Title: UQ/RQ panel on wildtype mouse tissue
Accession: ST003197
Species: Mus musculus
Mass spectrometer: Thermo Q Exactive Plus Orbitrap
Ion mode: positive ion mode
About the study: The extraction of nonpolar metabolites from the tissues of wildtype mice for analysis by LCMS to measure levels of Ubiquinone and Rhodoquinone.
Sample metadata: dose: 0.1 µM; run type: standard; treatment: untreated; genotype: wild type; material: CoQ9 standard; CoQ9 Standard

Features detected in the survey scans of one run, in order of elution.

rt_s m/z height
672 833.2 9.4e3
672 605.5 9.4e3
672 766.5 1.1e4
673 909.5 1.6e4
673 605.5 9.8e3
673 647.5 3.8e4
673 603.5 1.6e4
673 789.6 4.3e4
674 790.6 1.4e4
674 605.5 1.0e4
674 758.6 3.2e4
675 603.5 1.3e4
676 790.6 1.3e4
677 603.5 1.7e4
678 909.5 1.7e4
678 605.5 9.1e3
678 603.5 1.3e4
679 603.5 1.6e4
679 909.5 1.5e4
680 603.5 1.5e4
681 641.4 1.7e4
681 625.5 1.5e4
681 685.4 1.3e4
681 669.4 1.0e4
681 909.5 1.7e4
682 603.5 1.5e4
682 909.5 1.5e4
682 722.5 1.1e4
683 647.5 4.2e4
683 603.5 1.6e4
683 836.5 3.7e4
684 625.5 8.3e3
685 909.5 1.5e4
685 761.6 3.2e4
686 909.5 1.5e4
687 605.5 9.4e3
688 603.5 1.3e4
688 909.5 1.7e4
689 758.6 3.2e4
